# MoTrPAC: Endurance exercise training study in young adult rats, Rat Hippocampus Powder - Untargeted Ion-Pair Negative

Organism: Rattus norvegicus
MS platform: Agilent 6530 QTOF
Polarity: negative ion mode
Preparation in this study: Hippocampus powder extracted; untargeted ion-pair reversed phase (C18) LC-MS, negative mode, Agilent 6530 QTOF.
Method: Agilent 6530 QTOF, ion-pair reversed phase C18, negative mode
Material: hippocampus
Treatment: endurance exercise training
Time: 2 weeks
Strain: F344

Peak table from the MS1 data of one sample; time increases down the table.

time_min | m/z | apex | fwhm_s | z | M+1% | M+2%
13.68 | 362.159 | 3.3e3 | 7 | - | - | -
13.68 | 803.051 | 2.4e3 | 38 | - | - | -
13.68 | 827.048 | 2.0e3 | 49 | - | - | -
13.68 | 833.047 | 1.9e3 | 26 | 1 | 75 | -
13.68 | 711.024 | 1.8e3 | 18 | - | - | -
13.68 | 799.049 | 1.8e3 | 22 | - | - | -
13.68 | 665.025 | 1.6e3 | 18 | - | - | -
13.68 | 724.048 | 1.5e3 | 31 | - | - | -
13.68 | 649.017 | 1.3e3 | 19 | - | - | -
13.68 | 698.043 | 1.2e3 | 9 | - | - | -
13.68 | 909.066 | 1.2e3 | 22 | 1 | 91 | -
13.68 | 878.068 | 1.1e3 | 9 | - | - | -
13.68 | 912.068 | 1.0e3 | 8 | - | - | -
13.70 | 277.181 | 3.4e3 | 9 | - | - | -
13.70 | 809.044 | 2.1e3 | 46 | - | - | -
13.70 | 815.047 | 2.1e3 | 48 | - | - | -
13.70 | 753.040 | 1.7e3 | 14 | - | - | -
13.70 | 693.029 | 1.7e3 | 17 | - | - | -
13.70 | 663.026 | 1.6e3 | 25 | - | - | -
13.70 | 840.043 | 1.5e3 | 11 | - | - | -
13.70 | 818.061 | 1.5e3 | 33 | - | - | -
13.70 | 669.018 | 1.5e3 | 17 | - | - | -
13.70 | 734.048 | 1.4e3 | 19 | - | - | -
13.70 | 772.039 | 1.4e3 | 14 | - | - | -
13.70 | 871.067 | 1.4e3 | 11 | - | - | -
13.70 | 881.061 | 1.3e3 | 20 | - | - | -
13.70 | 884.062 | 1.3e3 | 20 | - | - | -
13.70 | 551.030 | 1.1e3 | 29 | - | - | -
13.70 | 617.017 | 1.0e3 | 11 | - | - | -
13.71 | 831.049 | 1.9e3 | 51 | - | - | -
13.71 | 869.055 | 1.8e3 | 44 | 1 | 76 | -
13.71 | 705.034 | 1.6e3 | 14 | - | - | -
13.71 | 774.050 | 1.5e3 | 36 | - | - | -
13.71 | 746.037 | 1.5e3 | 10 | - | - | -
13.71 | 667.015 | 1.5e3 | 17 | - | - | -
13.71 | 663.037 | 1.4e3 | 12 | - | - | -
13.71 | 790.058 | 1.4e3 | 12 | - | - | -
13.71 | 830.066 | 1.3e3 | 18 | - | - | -
13.71 | 756.055 | 1.2e3 | 16 | - | - | -
13.71 | 635.014 | 1.1e3 | 14 | - | - | -
13.71 | 736.051 | 1.0e3 | 13 | - | - | -
13.73 | 701.030 | 2.0e3 | 13 | - | - | -
13.73 | 820.052 | 1.8e3 | 16 | - | - | -
13.73 | 740.047 | 1.5e3 | 15 | - | - | -
13.73 | 690.041 | 1.4e3 | 10 | - | - | -
13.73 | 846.069 | 1.3e3 | 16 | - | - | -
13.73 | 848.053 | 1.3e3 | 15 | - | - | -
13.73 | 880.068 | 1.3e3 | 10 | - | - | -
13.73 | 720.049 | 1.2e3 | 23 | - | - | -
13.73 | 933.060 | 1.1e3 | 26 | - | - | -
13.73 | 636.026 | 1.1e3 | 11 | - | - | -
13.73 | 569.009 | 1.0e3 | 12 | - | - | -
13.73 | 656.050 | 9.4e2 | 9 | - | - | -
13.73 | 930.063 | 9.2e2 | 14 | - | - | -
13.73 | 937.057 | 8.6e2 | 22 | - | - | -
13.75 | 656.831 | 3.0e3 | 69 | - | - | -
13.75 | 757.527 | 3.0e3 | 5 | - | - | -
13.75 | 816.052 | 1.6e3 | 37 | - | - | -
13.75 | 790.048 | 1.6e3 | 12 | - | - | -
13.75 | 893.066 | 1.6e3 | 20 | - | - | -
13.75 | 792.057 | 1.5e3 | 23 | - | - | -
13.75 | 810.045 | 1.5e3 | 29 | - | - | -
13.75 | 847.054 | 1.5e3 | 17 | - | - | -
13.75 | 842.056 | 1.4e3 | 23 | - | - | -
13.75 | 836.052 | 1.4e3 | 36 | - | - | -
13.75 | 886.051 | 1.3e3 | 13 | - | - | -
13.75 | 615.020 | 1.2e3 | 4 | - | - | -
13.75 | 609.017 | 1.2e3 | 9 | - | - | -
13.75 | 732.028 | 1.1e3 | 11 | - | - | -
13.75 | 919.041 | 1.1e3 | 10 | - | - | -
13.75 | 940.068 | 1.1e3 | 6 | - | - | -
13.75 | 925.647 | 1.1e3 | 5 | - | - | -
13.75 | 876.055 | 9.9e2 | 10 | - | - | -
13.75 | 63.994 | 9.6e2 | 7 | - | - | -
13.75 | 922.054 | 8.9e2 | 11 | - | - | -
13.75 | 890.070 | 8.7e2 | 19 | - | - | -
13.76 | 745.034 | 2.9e3 | 12 | - | - | -
13.76 | 733.033 | 2.6e3 | 15 | - | - | -
13.76 | 834.048 | 2.1e3 | 33 | - | - | -
13.76 | 796.497 | 2.0e3 | 7 | 1 | 43 | -
13.76 | 835.568 | 1.9e3 | 6 | - | - | -
13.76 | 782.481 | 1.8e3 | 9 | 1 | 49 | -
13.76 | 869.068 | 1.7e3 | 16 | - | - | -
13.76 | 804.527 | 1.5e3 | 5 | - | - | -
13.76 | 681.022 | 1.4e3 | 19 | - | - | -
13.76 | 812.047 | 1.4e3 | 22 | - | - | -
13.76 | 995.658 | 1.4e3 | 5 | - | - | -
13.76 | 982.023 | 1.4e3 | 25 | - | - | -
13.76 | 718.039 | 1.4e3 | 10 | - | - | -
13.76 | 886.067 | 1.3e3 | 26 | - | - | -
13.76 | 722.053 | 1.3e3 | 7 | - | - | -
13.76 | 625.024 | 1.3e3 | 17 | - | - | -
13.76 | 901.065 | 1.3e3 | 10 | - | - | -
13.76 | 703.365 | 1.2e3 | 5 | - | - | -
13.76 | 621.015 | 1.2e3 | 13 | - | - | -
13.76 | 879.051 | 1.2e3 | 9 | - | - | -
13.76 | 920.056 | 1.0e3 | 24 | - | - | -
13.76 | 932.059 | 1.0e3 | 15 | - | - | -
13.78 | 779.044 | 2.3e3 | 48 | - | - | -
13.78 | 723.032 | 2.1e3 | 27 | - | - | -
